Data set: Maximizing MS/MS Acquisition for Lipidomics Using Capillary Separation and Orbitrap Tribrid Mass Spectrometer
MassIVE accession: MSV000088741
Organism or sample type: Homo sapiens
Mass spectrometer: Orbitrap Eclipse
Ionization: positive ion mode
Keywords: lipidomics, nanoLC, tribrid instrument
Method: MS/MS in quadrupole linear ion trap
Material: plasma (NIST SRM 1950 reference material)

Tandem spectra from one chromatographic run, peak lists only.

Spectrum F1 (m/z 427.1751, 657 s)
Ion m/z = 203.176,139.142,185.101,71.025,121.106,56.941
norm. int. = 100,28,25,16,12,9

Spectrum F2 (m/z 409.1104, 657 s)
Ion m/z = 228.993,271.019,123.138,391.274,277.162,165.016,177.107,245.102,97.036,373.210,175.094,133.099,363.222,351.161,381.056,335.182,167.096,143.164,349.173,100.985,390.875,147.105,156.103,246.997,183.925,202.134,333.160,230.765,181.083,284.096,328.172,246.251,266.911,278.974,166.194,277.973
norm. int. = 100,56,29,19,16,13,12,10,9,9,9,8,8,8,8,7,7,7,7,7,6,6,6,6,6,6,5,5,5,5,5,5,4,4,4,4

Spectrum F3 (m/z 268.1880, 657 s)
Ion m/z = 250.135,222.184,66.970,211.000,226.192,223.155,221.879,123.125,81.022,142.120,99.016,251.157,151.938,44.928,182.034,68.990,108.912,133.117,55.067,83.960,100.905,184.105,110.952,59.044,59.961,84.894,109.901,135.101,83.030,71.028,179.113,156.073,173.075,121.087,113.123,155.056
norm. int. = 100,38,35,31,27,26,26,25,25,25,24,23,23,23,23,22,22,22,22,20,19,18,17,17,17,16,16,16,15,15,15,15,15,15,15,14

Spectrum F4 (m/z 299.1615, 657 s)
Ion m/z = 281.147,165.000,117.108,162.975,135.095,133.013,164.018,57.034,69.006
norm. int. = 100,19,10,8,7,7,5,5,4

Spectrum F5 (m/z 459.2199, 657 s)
Ion m/z = 225.028,299.044,238.987,221.073,167.065,148.958,295.094,72.981,119.125,91.081,122.991,281.054,369.158,137.017,285.024,133.110,252.844,226.989,197.052,220.757,203.116,355.109,312.919,143.137
norm. int. = 100,83,59,58,53,46,29,20,18,17,16,16,15,8,7,6,6,6,6,5,4,4,4,4

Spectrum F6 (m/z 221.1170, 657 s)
Ion m/z = 91.057,73.071,92.015,74.077,203.932,165.908,179.976,57.078,87.121,162.014,138.023,208.147,176.133,137.048,96.076,95.066,104.996,165.101,161.095,134.086,106.082,152.079,54.921
norm. int. = 100,98,52,45,16,13,12,12,11,10,8,8,8,7,6,6,6,5,5,5,4,4,4

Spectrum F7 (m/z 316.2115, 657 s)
Ion m/z = 216.139,85.037,102.054,176.027,123.084,158.983,184.074,59.967,81.079,57.028,257.309,114.985,140.052,95.023,99.116,155.063,84.015
norm. int. = 100,70,41,24,15,15,10,8,8,7,6,5,5,4,4,4,4

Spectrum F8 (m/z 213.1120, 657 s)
Ion m/z = 69.063,99.036,54.917,130.998,57.017,141.115,156.956,95.032,121.040,126.016,195.054,80.977,97.100,185.019,82.971,107.023,85.084,123.085,125.010,147.050,171.070,148.833,70.947,66.951,137.120,111.066,166.977,135.062,169.213,176.938,73.081,139.080,79.050,119.022,105.079,128.116
norm. int. = 100,72,57,38,36,31,28,25,25,24,24,21,19,17,17,16,16,15,15,14,14,13,13,13,11,11,10,10,9,8,8,7,7,6,6,6

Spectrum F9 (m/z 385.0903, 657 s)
Ion m/z = 225.063,239.019,99.008,221.074,102.137,299.077,202.098,148.972,123.118,226.999,295.025,73.042,167.009,184.103,243.982,91.067,159.992,284.809,193.156,334.685,216.017,81.019,142.965,285.173,335.261,234.100,170.082,172.050,284.162,281.057,84.102,325.003
norm. int. = 100,50,34,33,31,25,23,20,19,18,17,16,15,14,14,13,11,10,9,9,9,7,6,6,6,6,6,5,5,4,4,4

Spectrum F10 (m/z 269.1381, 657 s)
Ion m/z = 99.018,100.062,54.987,56.916,55.973,157.969,71.048,138.093,252.161,68.991,81.074,227.975,164.958,109.073,134.966,71.964,83.101,140.928
norm. int. = 100,69,32,17,16,15,10,10,10,9,7,6,5,5,5,5,4,4

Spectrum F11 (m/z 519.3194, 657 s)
Ion m/z = 102.062,298.937,419.177,483.481,149.023,483.063,375.729,456.323,239.000,218.258,358.943,184.118,136.006,221.122,72.977,123.122,224.860,501.541,280.967,414.986,311.091,415.328,345.078,200.935,357.262,376.210,501.186,333.325,408.962,167.092,341.097,343.093,362.831,334.950,201.974,383.370
norm. int. = 100,62,43,27,24,21,14,14,13,13,12,12,11,11,10,10,10,9,9,9,9,9,8,8,8,8,8,7,7,7,7,7,7,6,6,6

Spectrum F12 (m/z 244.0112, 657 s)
Ion m/z = 115.114,68.994,161.933,217.983,97.013,73.022,101.133,113.916,159.919,99.099,55.019,133.861,228.080,82.970,102.113,186.101,109.130,147.014,118.902,84.041,203.101,163.829,105.066
norm. int. = 100,46,39,16,14,11,10,9,9,9,9,9,8,8,7,7,6,5,5,5,5,4,4

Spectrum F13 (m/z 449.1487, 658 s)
Ion m/z = 394.110,338.063,337.002,392.974,99.065,393.356,123.046,56.939,134.120,216.149,132.989,414.218,119.150,83.008,210.952,202.219,320.823,184.154,284.942,135.179,432.972,84.023
norm. int. = 100,70,42,23,15,9,8,8,8,8,7,7,7,6,6,5,5,5,5,5,5,4

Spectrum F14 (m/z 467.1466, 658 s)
Ion m/z = 394.147,393.081,450.291,123.053,336.975,133.057,410.967,338.097,181.129,407.214,449.102,449.895,393.721,337.376,179.173,432.259,251.105,314.751,329.036,379.107,81.088,363.891
norm. int. = 100,41,20,14,11,11,10,10,9,9,8,7,7,7,6,5,5,5,5,5,4,4

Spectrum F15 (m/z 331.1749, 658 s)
Ion m/z = 99.038,331.179,228.988,108.049,313.032,271.144,81.082,54.940,270.824,95.040,108.991,165.045,175.013,91.017,83.097,202.115,71.091,231.077,257.197,92.040,72.929
norm. int. = 100,78,19,16,12,11,10,9,8,7,7,7,7,7,6,5,4,4,4,4,4

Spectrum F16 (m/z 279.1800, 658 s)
Ion m/z = 148.955,56.971,133.082
norm. int. = 100,11,4

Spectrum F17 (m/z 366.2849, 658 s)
Ion m/z = 202.070,100.993,57.000,123.142,58.979,85.028,285.060,102.036,187.099,157.164,84.084,260.200,183.990,115.058,324.013,219.130,95.128,145.138,142.972,69.072,195.159,347.949,192.937,121.908,246.193,111.133,141.156,271.090,306.187,309.209,169.047,108.961,120.912,338.046,292.174,179.062
norm. int. = 100,91,75,68,54,46,43,42,38,32,24,24,23,23,22,21,21,21,20,19,18,18,17,16,16,15,15,15,14,14,14,14,13,13,13,12

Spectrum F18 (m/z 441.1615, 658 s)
Ion m/z = 216.134,123.061,335.228,99.047,202.078,334.732,285.163,184.170,228.192,81.007,100.006,392.025,234.164,83.987,217.108,124.072,159.137,315.140,353.051,414.103,245.244,250.208,128.067,193.111,284.003,188.175,120.951,198.183,284.757,367.143,242.112,114.993,56.957,386.448,291.724,395.084
norm. int. = 100,88,79,71,52,51,31,26,24,21,19,17,17,16,15,15,15,14,14,13,13,13,13,12,11,11,11,11,11,11,11,11,9,9,9,8

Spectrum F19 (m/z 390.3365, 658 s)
Ion m/z = 149.044,71.052,123.105,202.034,57.015,143.063,216.085,284.689,166.964,250.091,81.025
norm. int. = 100,15,11,11,11,10,9,9,9,4,4

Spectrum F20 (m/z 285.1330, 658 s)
Ion m/z = 84.002,98.986,143.142,142.105,159.918,269.003,144.061,267.062,95.129,85.040,123.057,67.024,54.991,145.058,216.010,160.796,56.947,81.100,225.063,109.061,62.888,113.099,201.960,71.026,89.098,97.114,211.068,69.016,124.985,184.025,120.942,135.121,257.134,57.961,239.086,154.997
norm. int. = 100,74,74,67,67,62,59,56,54,52,51,49,48,44,43,38,37,36,35,32,31,29,29,28,27,25,25,25,24,23,23,21,21,20,19,17

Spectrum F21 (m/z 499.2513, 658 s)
Ion m/z = 453.073,123.133,392.239,285.203,202.122,216.120,102.050,450.790,184.044,325.259,485.364,379.441,130.060,453.525,412.672,427.446,337.168,284.068,452.265,369.033,335.359,162.952,195.122,334.815,136.946,143.124,121.041,305.341,481.378,358.133,80.998,133.143,298.370,297.944,254.967,378.810
norm. int. = 100,97,69,56,49,47,46,38,34,31,30,30,29,28,24,21,18,18,18,17,15,15,15,14,14,14,14,14,13,13,13,13,12,12,12,12

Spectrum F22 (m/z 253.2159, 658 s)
Ion m/z = 197.076,178.966,99.031,140.998,57.013,95.128,122.957,109.100,97.022,235.144,133.098,69.019,206.964,81.086,83.058,211.112,107.090,151.031,228.998,119.078,121.140,111.023,55.055,67.017,225.057,189.080,134.983,167.004,165.169,149.098,213.038,93.043,59.091,193.238,70.985,175.088
norm. int. = 100,90,86,54,54,47,36,35,30,28,25,22,21,21,20,19,18,18,18,17,16,16,16,16,15,15,13,13,13,13,12,12,12,12,12,12

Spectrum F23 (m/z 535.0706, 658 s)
Ion m/z = 61.948,518.011,535.067,221.082,239.162,167.013,334.942,227.002,225.143,440.088,241.049,301.164,202.231,517.379,102.037,500.215,335.738,371.067,406.740,123.053,343.218,184.068,327.109,245.029,312.969
norm. int. = 100,24,21,19,18,17,15,15,15,14,10,9,8,8,7,6,5,5,5,5,5,5,4,4,4

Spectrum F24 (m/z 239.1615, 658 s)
Ion m/z = 221.058,91.074,105.077,56.952,123.089,88.978,164.913,109.103,73.062,193.054,68.965,97.058,197.033,120.985,95.041,211.108,163.138,179.098,151.052,80.975,111.034,207.044,54.907,140.979,133.098,85.031,71.039,67.011,136.922,161.017,175.101,182.996,93.007,166.987,127.112,135.033
norm. int. = 100,56,46,36,33,31,27,26,25,23,21,17,16,15,15,13,13,13,12,12,12,12,11,11,11,10,9,9,8,8,8,8,8,8,8,7

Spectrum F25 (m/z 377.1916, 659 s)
Ion m/z = 234.197,123.134,55.994,84.022,184.053,122.112,335.003,125.061,335.378,115.018,83.032,206.202,148.968,331.281,302.276,202.159,359.129,327.191,170.033,56.983,102.106,54.921,85.020,109.113,86.019,112.102,153.111,317.018,121.085,118.975,203.055,66.959,95.082,96.076,68.968,298.983
norm. int. = 100,62,48,44,39,33,29,29,23,19,18,16,16,16,14,12,12,12,11,11,11,10,9,9,9,7,7,7,7,7,7,6,6,6,5,5

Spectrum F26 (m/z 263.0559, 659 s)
Ion m/z = 221.094,164.002,165.016,162.930,109.145,95.093,244.964,203.101,123.038,217.242,189.077,207.140,135.076,245.303,235.166,81.017,137.097,161.021,68.967,151.008,192.967,216.887,105.039,98.985,112.997,56.896,107.131,205.078,55.027
norm. int. = 100,30,20,19,9,9,8,8,8,8,7,6,6,6,6,6,5,5,5,5,5,5,5,5,5,4,4,4,4

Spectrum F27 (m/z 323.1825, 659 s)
Ion m/z = 99.048,305.167,202.070,137.024,81.018,56.935,123.082,83.051,287.103,150.993,276.974,131.040,148.971,84.879,164.996,121.011,179.178,97.008,263.006,203.066,212.985,187.130,171.099,109.072,146.972,249.184,133.026,71.075,118.931,68.930,239.024,218.956,95.025,58.970,221.105,265.182
norm. int. = 100,62,56,54,48,46,42,39,35,35,32,28,27,27,27,26,26,25,25,25,25,25,24,24,24,23,23,23,23,22,22,21,21,20,20,20

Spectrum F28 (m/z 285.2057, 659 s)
Ion m/z = 99.084,84.039,84.932,159.959,141.982,144.093,268.925,87.995,56.966,66.939,54.904,95.076,215.967,202.091,81.087,143.039,267.072,144.972,123.147,211.100,240.162,160.911,62.932,147.188,135.037,243.094,137.112,97.069,225.102,124.959,187.919,189.173,139.154,249.024,234.015,169.923
norm. int. = 100,96,64,63,61,58,49,48,46,44,43,43,36,34,31,30,29,27,25,25,22,20,20,17,16,16,15,15,15,15,14,14,14,14,13,13

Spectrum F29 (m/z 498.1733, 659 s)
Ion m/z = 452.165,451.170,123.058,412.291,202.134,184.101,102.113,84.009,284.976,421.108,452.763,427.278,335.182,56.915
norm. int. = 100,15,14,13,10,8,8,7,6,6,5,5,5,5

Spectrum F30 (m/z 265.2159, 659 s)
Ion m/z = 247.178,57.064,223.083,135.144,123.110,111.053,149.070,209.084,166.976,95.022,191.136,176.984,109.003,162.937,131.026,117.105,54.987,68.974,195.200,59.006,119.089,137.087,97.079,229.053,81.109,102.042,202.019,188.931,85.066,107.099,205.134,73.073,133.059,82.942,145.079,83.932
norm. int. = 100,77,71,69,65,55,52,50,49,48,47,45,45,43,42,41,41,40,37,37,33,32,31,30,28,27,27,26,26,26,25,25,24,24,23,22

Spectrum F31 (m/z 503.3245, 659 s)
Ion m/z = 299.011,467.471,120.956,166.956,149.067,414.997,344.951,123.119,363.925,359.176,280.960,197.052,469.566,384.452,485.199,165.063,136.103,239.115,393.158,408.982,284.885,102.122,182.233,300.203,284.276,392.035,195.120,456.729,217.178,174.884,440.236,144.993,216.096,427.218,271.039,88.000
norm. int. = 100,78,49,35,34,31,29,18,18,17,16,15,15,15,14,13,13,13,13,12,12,12,11,11,10,10,9,9,8,8,8,8,8,7,7,7

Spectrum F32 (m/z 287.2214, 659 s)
Ion m/z = 202.039,201.024,99.050,69.025,269.118,111.140,213.078,135.109,96.987,83.082,95.115,112.978,136.055,117.081,163.038,147.044,56.921,123.020,171.163,125.127,259.154,54.896,227.244,160.994,121.132,85.116,109.118,62.919,161.988,80.969,217.020,119.045,203.129,174.019,245.231,215.095
norm. int. = 100,48,39,23,22,21,14,12,10,10,10,9,8,8,8,8,7,7,7,7,7,7,7,7,7,7,7,6,6,6,6,6,6,6,5,5

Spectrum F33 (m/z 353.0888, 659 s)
Ion m/z = 189.065,165.026,99.031,335.218,123.011,56.923,202.046,213.231,80.954,221.182,144.957,195.181,109.064,90.991,291.105,100.035,212.124,207.074,97.076,133.077,279.020,110.963,293.177,317.227,176.892,295.094,193.039,265.154,179.214,169.092,84.005,142.983,289.360,234.988
norm. int. = 100,46,24,21,14,12,11,9,8,8,7,7,7,6,6,6,6,6,6,6,5,5,5,5,5,5,5,5,4,4,4,4,4,4

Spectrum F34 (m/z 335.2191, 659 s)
Ion m/z = 121.028,241.076,148.982,203.029,85.015,102.112,57.055,81.088,95.119,285.244,261.054,317.028,271.077,109.052,84.056,202.149,97.007,275.217,289.209,213.026,181.099,184.107,144.941,182.996,112.994
norm. int. = 100,70,21,15,11,10,10,10,9,8,8,8,8,7,7,7,6,5,5,5,5,5,4,4,4

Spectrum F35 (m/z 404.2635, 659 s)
Ion m/z = 297.020,227.040,225.071,241.048,223.002,301.073,226.024,123.093,221.172,240.225,99.086,166.972,239.092,222.059,299.080,299.814,315.103,72.969,80.995,344.909,148.926,294.935,296.125,202.145,386.175,101.025,203.060,102.067,100.110,56.927,145.109,143.038,304.198,228.824,206.173,324.298
norm. int. = 100,88,71,68,60,48,42,39,30,29,26,26,25,23,21,18,17,15,14,14,14,14,13,12,12,11,11,11,11,11,11,11,11,10,10,10

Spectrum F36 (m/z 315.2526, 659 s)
Ion m/z = 216.157,85.045,102.137,176.087,159.089,123.159,257.149,57.007,59.983,184.079,155.031,81.007,144.082,140.102,95.127,84.106
norm. int. = 100,88,41,27,15,15,14,12,8,8,6,6,6,5,5,4

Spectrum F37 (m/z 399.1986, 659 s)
Ion m/z = 198.972,56.992,123.129,143.067,202.170,101.053,299.150,111.026,129.058,70.987,102.108,54.930,216.087,81.060,184.023,84.098,193.082,98.944,381.181,324.249,145.038,212.906,147.055,285.065,255.059,228.171,227.227,215.175,246.026,159.089,124.108,335.119,284.136,346.271,256.108,95.054
norm. int. = 100,70,70,65,64,49,47,36,36,32,32,28,23,21,20,20,19,17,15,14,13,13,12,11,11,10,10,10,9,9,8,8,8,8,7,7

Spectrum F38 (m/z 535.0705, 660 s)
Ion m/z = 299.045,415.034,148.981,281.025,167.030,359.051,503.159,344.956,239.157,73.036,223.115
norm. int. = 100,33,18,17,12,11,11,11,8,5,5

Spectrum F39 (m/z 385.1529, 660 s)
Ion m/z = 227.040,225.046,223.068,241.021,149.128,91.074,73.001,166.983,299.163,298.150,245.861,221.142,226.191,300.916,168.960,369.009,229.063,301.243,327.097,297.323,222.224,99.075,137.050,330.992,239.199,351.296,240.001,331.295,271.178,315.115,143.014,150.991,195.201,81.065,275.006,295.230
norm. int. = 100,62,38,27,26,25,24,24,23,19,17,16,16,15,15,15,15,14,13,12,12,12,12,11,10,9,9,9,8,7,7,7,7,7,7,7

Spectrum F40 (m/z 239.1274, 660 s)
Ion m/z = 221.038,91.014,57.014,105.038,95.076,123.038,89.008,132.998,72.989,178.986,165.156,193.065,137.108,68.937,119.036,70.978,183.116,54.908,58.999,161.141,83.007,150.939,85.075,147.020,163.084,67.029,121.042,197.180,140.958,149.149,127.147,182.191,111.141,155.022,97.128,42.921
norm. int. = 100,59,34,34,33,30,29,29,29,24,23,20,17,16,15,14,14,14,13,13,12,11,11,11,11,10,9,8,7,7,7,7,7,7,6,6
